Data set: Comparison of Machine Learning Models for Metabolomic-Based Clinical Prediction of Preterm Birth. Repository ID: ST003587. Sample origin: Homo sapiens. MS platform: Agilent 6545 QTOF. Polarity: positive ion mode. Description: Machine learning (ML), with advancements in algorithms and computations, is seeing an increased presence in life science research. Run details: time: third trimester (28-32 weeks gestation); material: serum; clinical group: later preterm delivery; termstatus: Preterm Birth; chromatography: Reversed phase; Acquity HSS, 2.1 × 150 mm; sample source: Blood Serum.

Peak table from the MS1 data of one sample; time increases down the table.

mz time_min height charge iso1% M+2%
331.209 4.64 3.1e3 - - -
128.107 4.64 1.5e3 - - -
664.376 4.64 1.2e3 - - -
227.088 4.64 8.0e2 - - -
805.449 4.64 6.1e2 - - -
249.109 4.65 3.9e3 1 12 -
225.073 4.65 3.1e3 - - -
239.088 4.65 2.7e3 1 10 -
622.355 4.65 9.3e2 - - -
221.078 4.65 2.9e3 1 10 -
203.044 4.65 1.5e3 - - -
290.195 4.65 7.8e2 - - -
469.277 4.66 1.2e3 - - -
641.891 4.66 8.2e2 2 87 -
663.874 4.67 1.3e3 1 39 -
672.878 4.67 1.2e3 1 34 -
192.101 4.67 6.7e2 - - -
842.476 4.67 6.4e2 - - -
672.376 4.67 6.4e2 - - -
931.543 4.67 6.9e2 - - -
183.062 4.68 3.1e3 - - -
195.099 4.68 2.9e3 - - -
407.223 4.68 1.1e3 - - -
205.044 4.68 1.0e3 - - -
609.307 4.68 9.8e2 - - -
539.265 4.68 4.0e3 1 20 -
430.263 4.68 8.8e2 - - -
183.185 4.69 8.4e2 - - -
750.424 4.69 7.2e2 - - -
719.408 4.69 1.7e3 2 63 -
233.114 4.69 1.0e3 - - -
673.379 4.69 1.0e3 - - -
283.151 4.70 4.6e3 1 14 -
350.224 4.70 1.2e3 2 49 -
417.171 4.70 6.8e2 - - -
416.749 4.70 6.7e2 - - -
471.195 4.71 3.9e3 1 16 27
257.135 4.71 1.4e3 - - -
678.398 4.71 1.2e3 - - -
419.187 4.71 8.5e2 - - -
727.410 4.71 8.2e2 - - -
587.338 4.71 7.6e2 2 74 -
372.257 4.71 7.5e2 - - -
697.423 4.71 7.2e2 - - -
531.801 4.71 7.0e2 - - -
279.119 4.71 6.9e2 - - -
270.205 4.71 6.6e2 - - -
375.197 4.71 6.4e2 - - -
267.120 4.71 4.4e3 1 13 -
229.106 4.71 3.8e3 1 13 -
699.440 4.71 1.5e3 1 39 -
143.036 4.71 8.6e2 - - -
471.736 4.71 6.3e2 2 67 -
261.157 4.71 6.3e2 - - -
397.158 4.72 2.8e3 - - -
163.549 4.72 1.9e3 - - -
250.143 4.72 9.0e2 - - -
213.073 4.72 7.9e2 - - -
386.203 4.72 4.1e3 1 21 -
335.135 4.72 2.6e3 1 20 -
143.118 4.72 9.3e2 - - -
555.298 4.72 8.4e2 - - -
733.422 4.72 6.8e2 - - -
564.356 4.73 2.7e3 1 31 -
728.413 4.73 1.3e3 2 73 -
296.150 4.73 1.1e3 - - -
283.114 4.73 9.2e2 - - -
547.328 4.73 7.2e2 - - -
671.875 4.73 7.0e2 - - -
727.908 4.73 6.8e2 - - -
452.736 4.73 3.1e3 2 47 -
783.946 4.73 1.4e3 - - -
775.444 4.73 1.4e3 2 54 -
103.054 4.73 1.2e3 - - -
212.143 4.74 2.6e3 1 18 -
479.244 4.74 9.4e2 - - -
782.944 4.74 7.9e2 - - -
219.099 4.74 8.9e2 - - -
774.942 4.75 1.1e3 - - -
411.494 4.75 8.3e2 3 57 -
726.414 4.75 7.2e2 - - -
677.397 4.76 2.9e3 - - -
238.143 4.76 1.8e3 1 19 -
597.765 4.76 1.7e3 2 59 -
608.756 4.76 1.2e3 2 65 -
830.476 4.76 1.4e3 - - -
921.429 4.76 8.7e2 - - -
343.135 4.76 8.7e2 - - -
461.217 4.76 8.7e2 2 48 -
781.949 4.76 6.1e2 - - -
383.130 4.77 2.3e3 1 16 -
405.758 4.77 1.1e3 2 56 -
839.983 4.77 1.1e3 - - -
642.870 4.77 6.7e2 - - -
525.739 4.77 3.1e3 2 50 -
363.477 4.77 1.8e3 3 46 -
493.223 4.77 1.7e3 1 22 -
536.729 4.77 8.9e2 2 60 -
592.344 4.78 1.3e3 - - -
784.448 4.78 1.1e3 2 58 -
831.479 4.78 9.1e2 - - -
806.460 4.78 7.3e2 - - -
253.140 4.78 7.0e2 - - -
495.275 4.78 3.3e3 1 19 -
554.249 4.78 1.4e3 2 54 -
544.711 4.78 1.1e3 2 58 -
382.484 4.78 9.8e2 3 40 -
399.156 4.78 8.4e2 - - -
783.444 4.78 7.5e2 - - -
126.091 4.79 1.5e3 - - -
251.174 4.79 1.2e3 - - -
838.479 4.79 8.8e2 2 85 -
917.527 4.79 7.4e2 - - -
653.333 4.79 7.1e2 - - -
255.120 4.79 2.8e3 1 16 -
239.088 4.79 1.3e3 - - -
414.234 4.79 1.2e3 - - -
355.135 4.80 2.3e3 1 18 -
449.837 4.80 1.4e3 3 70 -
839.481 4.80 1.3e3 - - -
830.977 4.80 1.1e3 - - -
666.270 4.81 3.2e3 2 65 -
583.292 4.81 2.1e3 1 25 -
345.150 4.81 1.3e3 - - -
950.548 4.81 1.2e3 - - -
674.252 4.81 8.8e2 2 69 -
301.457 4.81 6.3e2 - - -
655.279 4.81 2.8e3 2 61 -
451.680 4.81 7.5e2 - - -
161.057 4.81 6.4e2 - - -
139.075 4.82 4.4e3 1 8 -
306.205 4.82 1.8e3 1 24 -
840.484 4.82 6.5e2 - - -
638.382 4.82 6.4e2 - - -
269.135 4.82 3.7e3 1 11 -
165.088 4.82 3.2e3 - - -
864.408 4.82 3.0e3 1 38 -
251.124 4.82 1.9e3 - - -
432.707 4.82 1.2e3 2 59 -
886.512 4.82 1.1e3 2 65 -
942.546 4.82 8.9e2 - - -
845.488 4.82 6.9e2 - - -
361.182 4.82 6.3e2 - - -
580.344 4.83 1.3e3 1 41 -
789.464 4.83 9.3e2 - - -
257.099 4.83 9.3e2 - - -
451.249 4.83 9.2e2 - - -
894.012 4.83 7.6e2 2 113 -
791.996 4.83 6.6e2 - - -
676.669 4.83 6.5e2 3 113 -
599.326 4.83 6.3e2 - - -
528.318 4.83 6.2e2 - - -
271.114 4.83 1.9e3 - - -
215.125 4.83 9.9e2 - - -
479.245 4.84 2.5e3 - - -
249.109 4.84 2.2e3 1 18 -
608.382 4.84 1.4e3 1 33 -
475.323 4.84 1.2e3 - - -
95.086 4.84 1.0e3 - - -
951.050 4.84 9.7e2 - - -
307.173 4.84 9.3e2 - - -
483.776 4.84 6.6e2 - - -
847.508 4.84 1.6e3 - - -
941.544 4.84 1.0e3 - - -
416.283 4.84 7.3e2 - - -
753.938 4.84 6.8e2 - - -
902.522 4.84 6.4e2 - - -
788.465 4.85 1.9e3 - - -
123.080 4.85 1.4e3 - - -
224.125 4.85 1.3e3 - - -
886.010 4.85 1.1e3 - - -
151.075 4.85 8.8e2 - - -
455.261 4.85 8.1e2 - - -
201.111 4.85 1.6e3 - - -
698.405 4.85 8.9e2 - - -
109.101 4.85 6.6e2 - - -
997.078 4.85 6.2e2 - - -
172.133 4.86 1.3e3 - - -
472.283 4.86 9.7e2 2 45 -
837.482 4.86 6.5e2 - - -
231.122 4.86 6.2e2 - - -
957.572 4.87 2.6e3 1 49 -
297.179 4.87 7.3e2 - - -
247.055 4.87 6.6e2 - - -
998.081 4.87 6.4e2 - - -
225.109 4.87 3.3e3 - - -
538.808 4.87 1.3e3 - - -
942.046 4.87 9.7e2 - - -
355.209 4.87 7.4e2 - - -
461.292 4.88 1.2e3 2 58 -
483.274 4.88 1.1e3 - - -
389.176 4.88 1.0e3 - - -
754.438 4.88 7.5e2 2 57 -
226.076 4.88 1.1e3 - - -
525.302 4.88 1.1e3 - - -
212.126 4.88 9.0e2 - - -
527.817 4.88 8.2e2 - - -
846.506 4.89 3.8e3 - - -
229.104 4.89 3.5e3 1 9 -
352.164 4.89 2.3e3 1 23 -
